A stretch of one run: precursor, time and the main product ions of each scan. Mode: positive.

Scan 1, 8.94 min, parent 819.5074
strong (>30%): 819.5060 817.6077 816.6024 798.5924
medium (5-30%): 800.5989 799.5945 763.5176 761.5398 760.5349 759.5320 687.4821 635.5376 556.4742 524.2004 517.2717 184.0524 146.9564 132.0751 104.0767
weak (<5%): 817.5206 543.2924

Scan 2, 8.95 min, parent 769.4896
strong (>30%): 184.0518
medium (5-30%): 769.4886 626.5212 625.5189 339.2793 185.0555

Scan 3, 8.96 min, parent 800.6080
strong (>30%): 800.6078 184.0519
medium (5-30%): 797.6286 185.0554 132.0751 104.0764

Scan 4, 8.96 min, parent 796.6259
strong (>30%): 184.0518
medium (5-30%): 796.6243 185.0550 104.0764

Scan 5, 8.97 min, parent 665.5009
strong (>30%): 665.4998 559.4877 558.4849 541.4747 540.4729 147.9883
medium (5-30%): 560.4906 542.4805 539.5201 538.5176 129.9764
weak (<5%): 300.2768

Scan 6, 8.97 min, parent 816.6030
strong (>30%): 816.6036 798.5920
medium (5-30%): 799.5970 760.5390 759.5334 635.5381 569.3112 491.2584 184.0518 146.9571 132.0740 104.0763
weak (<5%): 814.6035 800.5961 687.4829 636.5424 613.5623 556.4688 524.2029 517.2788 492.2610 361.2651

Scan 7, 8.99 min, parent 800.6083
strong (>30%): 800.6074 184.0520
medium (5-30%): 797.6293 185.0551 132.0750 104.0761

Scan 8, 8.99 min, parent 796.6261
strong (>30%): 184.0519
medium (5-30%): 796.6245 185.0554
weak (<5%): 104.0763

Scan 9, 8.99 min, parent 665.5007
strong (>30%): 665.4993 559.4866 558.4838 541.4757 540.4725 147.9883
medium (5-30%): 560.4872 539.5206 538.5182 129.9754
weak (<5%): 542.4820

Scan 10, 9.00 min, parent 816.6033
strong (>30%): 816.6046 798.5907
medium (5-30%): 799.5956 760.5316 759.5311 635.5397 613.5565 184.0518 146.9567 132.0747 104.0763
weak (<5%): 814.6252 800.5964 761.5417 757.5248 688.4827 687.4800 636.5400 557.4717 556.4719 361.2668 86.0628

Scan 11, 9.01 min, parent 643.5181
strong (>30%): 519.4934 518.4901 501.4826 500.4792 262.2379
medium (5-30%): 520.4980 502.4857 334.3002 280.2496 263.2408
weak (<5%): 281.2533 256.2483

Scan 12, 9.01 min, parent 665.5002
strong (>30%): 665.4998 559.4872 558.4836 541.4753 540.4724 147.9883
medium (5-30%): 560.4901 542.4809 539.5208 538.5176 129.9751
weak (<5%): 518.4898

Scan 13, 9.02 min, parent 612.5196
strong (>30%): 612.5193
medium (5-30%): 610.5047 333.1972 298.1974 297.1931 295.1793 195.1539 177.1424 84.9952
weak (<5%): 356.2699 334.2002 310.2996 301.1660 296.1811 283.1568 257.2343 239.2203 193.1377 144.0763 135.0880 109.0711 95.0533

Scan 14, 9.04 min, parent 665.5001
strong (>30%): 665.5007 559.4891 558.4838 541.4753 540.4730 147.9883
medium (5-30%): 560.4916 542.4811 539.5175 538.5158 129.9756

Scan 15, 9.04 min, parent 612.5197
strong (>30%): 612.5195
medium (5-30%): 610.5031 333.1964 297.1928 195.1537 84.9948
weak (<5%): 356.2686 334.2000 301.1649 298.1955 295.1769 283.1560 273.1685 257.2328 239.2204 177.1425 177.0685 165.0678 163.0516 144.0764 109.0719 95.0533

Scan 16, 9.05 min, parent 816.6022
strong (>30%): 816.6036 798.5918 759.5332
medium (5-30%): 799.5934 760.5380 636.5378 635.5369 613.5563 184.0516 146.9561 132.0750 104.0766
weak (<5%): 814.6335 800.6030 761.5421 758.5169 757.5219 687.4860 614.5572 556.4711 361.2643 86.0625

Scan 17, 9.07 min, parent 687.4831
strong (>30%): 687.4830
medium (5-30%): 628.4641 627.4610 431.2334 371.2103
weak (<5%): 685.5912 685.4983 685.4622 685.4249 684.6056 684.4398 629.4687 518.4876 500.4769 438.2900 432.2371 372.2162 369.2012 355.1751 339.1833 169.9729

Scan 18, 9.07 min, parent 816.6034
strong (>30%): 816.6031 759.5310
medium (5-30%): 800.6041 799.5949 798.5916 760.5362 636.5433 635.5381 613.5529 184.0520 146.9557 132.0761 104.0767
weak (<5%): 814.6065 761.5439 758.5200 757.5182 687.4871 614.5549 185.0554 105.0805 86.0633

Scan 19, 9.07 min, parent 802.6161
strong (>30%): 800.6079
medium (5-30%): 802.6163 184.0520 132.0751 104.0763

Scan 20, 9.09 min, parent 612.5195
strong (>30%): 612.5189
medium (5-30%): 333.1962 297.1929 195.1546 177.1417 84.9947
weak (<5%): 610.5046 356.2727 301.1676 298.1974 283.1544 257.2319 239.2205 203.0877 171.0441 165.0678 151.0506 144.0757 135.0887 121.0738 97.0696 95.0535

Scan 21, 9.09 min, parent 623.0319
strong (>30%): 623.0322 540.0034 477.9846
medium (5-30%): 558.0148 541.0104 475.9900 455.9815 415.9664 413.9706 393.9635 351.9515 331.9434 289.9302 262.2377 207.1542 165.1407
weak (<5%): 457.9789 333.9387

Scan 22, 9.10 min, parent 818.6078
strong (>30%): 818.6066 816.6031 759.5325
medium (5-30%): 800.6005 799.5964 798.5946 761.5463 760.5392 636.5401 635.5381 613.5563 184.0515 146.9563 132.0752 104.0761

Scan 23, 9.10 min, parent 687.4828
strong (>30%): 687.4834
medium (5-30%): 685.4611 627.4560 371.2112 169.9717
weak (<5%): 685.5731 684.5999 684.4532 578.5096 560.4937 518.4918 432.2419 431.2369 372.2154 369.1929 356.1729 355.1803 350.2942 215.1569 184.0555 151.9605 147.0937

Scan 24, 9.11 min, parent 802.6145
strong (>30%): 800.6077
medium (5-30%): 802.6150 184.0522 132.0746 104.0761
weak (<5%): 185.0549

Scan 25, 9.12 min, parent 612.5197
strong (>30%): 612.5190
medium (5-30%): 333.1959 298.1975 297.1933 195.1550 177.1415 84.9949
weak (<5%): 610.5031 356.2695 334.1953 309.2301 301.1672 283.1557 273.1686 257.2330 239.2196 165.0684 153.1381 144.0772 97.0685 95.0534 83.0516

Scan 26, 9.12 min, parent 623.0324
strong (>30%): 623.0324 540.0032 477.9839
medium (5-30%): 558.0157 541.0073 475.9875 455.9825 415.9643 413.9680 393.9625 351.9498 331.9443 289.9291 262.2370 207.1546 165.1404
weak (<5%): 478.9845 457.9767 269.9219

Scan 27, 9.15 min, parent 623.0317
strong (>30%): 623.0306 540.0037 477.9839
medium (5-30%): 558.0144 541.0054 475.9898 455.9818 415.9669 413.9712 393.9617 351.9492 331.9426 289.9306 262.2386 207.1542 165.1399
weak (<5%): 457.9772

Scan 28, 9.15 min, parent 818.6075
strong (>30%): 818.6071 816.6031 760.5368 759.5327
medium (5-30%): 815.5837 799.5972 798.5910 761.5390 636.5421 635.5372 613.5574 184.0516 146.9565 132.0752 104.0756
weak (<5%): 800.6014

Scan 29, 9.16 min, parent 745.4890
strong (>30%): 745.4873 184.0521
medium (5-30%): 687.4807 494.2757 493.2727 469.2707 185.0545

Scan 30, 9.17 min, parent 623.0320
strong (>30%): 623.0316 540.0045 477.9848
medium (5-30%): 558.0160 541.0077 475.9904 455.9830 415.9675 413.9704 393.9633 331.9419 207.1547
weak (<5%): 457.9778 353.9453 351.9486 333.9386 289.9308 262.2374

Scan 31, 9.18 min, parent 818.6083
strong (>30%): 818.6071 816.6021 760.5366 759.5333
medium (5-30%): 815.5905 799.5953 798.5928 761.5428 636.5410 635.5395 614.5582 613.5544 184.0519 146.9561 132.0751 104.0766
weak (<5%): 800.6000 763.5162

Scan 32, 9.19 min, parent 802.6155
strong (>30%): 800.6074
medium (5-30%): 802.6154 185.0553 184.0518 132.0755 104.0763

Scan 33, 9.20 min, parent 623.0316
strong (>30%): 623.0323 540.0029
medium (5-30%): 558.0160 541.0056 477.9845 475.9887 455.9821 415.9662 413.9706 393.9619 351.9508 331.9447
weak (<5%): 457.9788 353.9461 289.9294 262.2368

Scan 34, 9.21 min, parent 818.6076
strong (>30%): 818.6068 816.6025 760.5383 759.5332 184.0520
medium (5-30%): 815.5936 800.5963 799.5952 798.5930 761.5397 750.5541 636.5414 635.5374 614.5569 613.5561 146.9560 132.0749 104.0766 86.0639
weak (<5%): 757.5178

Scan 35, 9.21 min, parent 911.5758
strong (>30%): 911.5753
medium (5-30%): 746.4880 745.4901 659.3618 515.2573 104.0758
weak (<5%): 909.7708 909.6351 909.5212 908.7969 908.5735 907.7814 851.5600 747.4992 660.3618 655.3322 635.2029 518.4963 510.3887 497.3045 184.0512 132.0748

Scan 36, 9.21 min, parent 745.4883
strong (>30%): 745.4895
medium (5-30%): 497.3063 489.2422 184.0520
weak (<5%): 498.3088 490.2448 313.2614 185.0544

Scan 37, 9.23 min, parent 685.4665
strong (>30%): 685.4663
medium (5-30%): 625.4448 429.2188 369.1952
weak (<5%): 682.5967 626.4500 430.2226 387.2062 370.1989 329.2003 297.1740 213.1091

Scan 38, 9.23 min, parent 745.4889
strong (>30%): 745.4882
medium (5-30%): 497.3055 489.2415 184.0521
weak (<5%): 685.4655 499.3128 498.3085 490.2485 475.3232 313.2613 239.2195 185.0547

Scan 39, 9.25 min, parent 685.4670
strong (>30%): 685.4663
medium (5-30%): 625.4436 429.2190 369.1952
weak (<5%): 626.4484 430.2223 387.2069 370.1983 329.2005 297.1714 213.1093

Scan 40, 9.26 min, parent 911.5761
strong (>30%): 911.5765
medium (5-30%): 659.3629
weak (<5%): 750.5282 749.5193 660.3672 656.3378 655.3323 347.0843 314.2681 313.2612 104.0766

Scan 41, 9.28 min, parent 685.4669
strong (>30%): 685.4662
medium (5-30%): 625.4441 429.2187 369.1952
weak (<5%): 626.4485 430.2219 387.2055 370.1986 329.2005 297.1724 213.1095

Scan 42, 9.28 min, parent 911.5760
strong (>30%): 911.5756
medium (5-30%): 659.3609
weak (<5%): 851.5714 749.5182 745.4874 687.4711 686.4694 685.4662 683.5256 660.3677 656.3301 655.3260 635.1987 536.3588 518.3488 314.2697 313.2602 207.9777 184.0506 132.0756 104.0766

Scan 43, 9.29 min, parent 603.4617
strong (>30%): 329.1993 311.1880 297.1717 279.1597 213.1085 197.0758 195.0965 169.0779
medium (5-30%): 347.2113 330.2027 315.1837 280.1636 261.1472 255.1601 253.1420 245.1386 237.1458 231.1219 223.0925 185.1106 185.0747 171.0936

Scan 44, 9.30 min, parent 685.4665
strong (>30%): 685.4667
medium (5-30%): 625.4442 429.2192 369.1951
weak (<5%): 626.4490 430.2207 387.2067 370.1986 329.2009 297.1708 213.1092

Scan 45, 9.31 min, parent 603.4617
strong (>30%): 329.2009 311.1879 297.1735 279.1593 253.1450 213.1087 197.0755 195.0958 169.0781
medium (5-30%): 601.4431 347.2110 330.2015 261.1501 251.1663 245.1376 231.1215 229.1060 211.0928 185.1117 185.0749 171.0940 167.0631

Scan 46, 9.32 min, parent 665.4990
strong (>30%): 665.4980 559.4870 558.4841 540.4743 329.2006 297.1724 147.9880
medium (5-30%): 560.4949 542.4820 541.4779 538.5178 347.2157 315.1818 311.1890 298.1766 279.1608 253.1416 231.1202 213.1088 197.0774 195.0962 129.9751

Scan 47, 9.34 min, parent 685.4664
strong (>30%): 685.4666 429.2188
medium (5-30%): 430.2226 369.1949
weak (<5%): 683.6027 682.6039 625.4429 431.2301 370.1968

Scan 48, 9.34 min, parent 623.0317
strong (>30%): 623.0314 540.0041 477.9854
medium (5-30%): 558.0144 541.0077 475.9904 457.9795 455.9820 415.9643 413.9704 393.9634 351.9525 331.9413 289.9323
weak (<5%): 478.9800 355.1765 291.9268 290.9161 287.9329 269.9232

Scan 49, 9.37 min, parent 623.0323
strong (>30%): 623.0312 540.0034 477.9842
medium (5-30%): 558.0154 541.0070 475.9886 455.9837 415.9656 413.9689 393.9631 351.9531 331.9426
weak (<5%): 457.9781 353.9474 289.9305

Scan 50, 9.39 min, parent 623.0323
strong (>30%): 623.0316 540.0032 477.9850
medium (5-30%): 558.0147 541.0063 475.9895 457.9808 455.9828 415.9661 413.9701 393.9633 351.9496 331.9433 289.9315
weak (<5%): 373.9565 353.9466 290.9138 269.9213

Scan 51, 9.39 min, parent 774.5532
strong (>30%): 774.5544 184.0519
medium (5-30%): 772.6260 185.0557

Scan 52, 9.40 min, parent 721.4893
strong (>30%): 721.4883
medium (5-30%): 493.2735 470.2773 469.2716 184.0515
weak (<5%): 719.5802 718.5814 718.5275 494.2736 383.3617 285.2301 185.0552

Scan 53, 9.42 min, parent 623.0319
strong (>30%): 623.0325 540.0037
medium (5-30%): 558.0175 541.0081 477.9854 475.9888 457.9792 455.9814 415.9652 413.9703 393.9633 351.9512 331.9432
weak (<5%): 289.9313

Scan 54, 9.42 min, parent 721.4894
strong (>30%): 721.4899 184.0520
medium (5-30%): 719.4850 493.2753 469.2766 185.0549
weak (<5%): 718.5554 577.5565 470.2763

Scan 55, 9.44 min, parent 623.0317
strong (>30%): 623.0316 540.0039 477.9848
medium (5-30%): 558.0145 541.0051 475.9887 457.9808 455.9819 415.9655 413.9694 393.9630 351.9525 331.9420
weak (<5%): 478.9821 353.9453 333.9387 329.9462 311.9354 290.9158 289.9284 269.9213

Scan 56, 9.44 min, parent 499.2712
strong (>30%): 499.2709 497.3925

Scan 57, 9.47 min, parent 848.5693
strong (>30%): 667.6042 663.5587 631.5298 305.1981 184.0525
medium (5-30%): 668.6033 666.5906 665.5872 664.5610 633.5394 632.5344 425.2963 392.2380 309.3019 253.2728 197.2069 169.1708 155.1549 141.1383 127.1203 113.1033 85.0676

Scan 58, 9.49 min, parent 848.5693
strong (>30%): 667.6048 663.5578 632.5341 631.5308 184.0518
medium (5-30%): 668.6031 666.5885 665.5884 664.5612 392.2336 309.3010 306.2012 305.2001 253.2725 169.1714 155.1551 141.1380 128.1170 127.1201 113.1027 99.0843 85.0667

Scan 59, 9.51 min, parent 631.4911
strong (>30%): 631.4902 629.4663 375.2422
medium (5-30%): 629.5875 628.6195 628.5414 628.4645 376.2413 373.2286 371.2126 363.2689 357.1904 355.0616 341.1985 277.1649 263.1433 251.1644 243.1541 222.0623 179.1213 147.0928 123.0531

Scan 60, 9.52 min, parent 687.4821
strong (>30%): 687.4817 431.2340
medium (5-30%): 685.4655 432.2393 430.2229 429.2175 372.2151 371.2115 369.1948

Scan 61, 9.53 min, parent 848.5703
strong (>30%): 667.6047 663.5565 631.5303 184.0519
medium (5-30%): 846.6042 668.6098 666.5963 665.5880 664.5535 633.5343 632.5333 392.2353 309.3038 306.2055 305.1986 253.2730 185.0538 169.1722 141.1372 127.1207 113.1043 85.0679

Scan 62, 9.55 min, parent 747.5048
strong (>30%): 747.5054
medium (5-30%): 497.3050 491.2583 184.0519
weak (<5%): 744.5906 498.3098 492.2606 313.2618 239.2197 185.0551

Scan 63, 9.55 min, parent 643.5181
strong (>30%): 519.4942 518.4906 501.4829 500.4796 262.2378
medium (5-30%): 520.5043 502.4929 281.2523 280.2507 264.2532 263.2411 256.2495
weak (<5%): 641.4450 625.5039 521.5123 503.4981 341.1996 334.3004 245.2117 95.0536

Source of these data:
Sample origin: Sarcophyton glaucum
MS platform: maXis
Method: C18 reverse phase, ESI positive, maXis
Strain: S. glaucum clade F
Material: soft coral crude extract
Setting: West Channel
Latitude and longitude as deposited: 7.54 N, 134.47 E
Extract: dichloromethane-methanol (1:1)
Title: Sarcophyton coral samples from Palau
Accession: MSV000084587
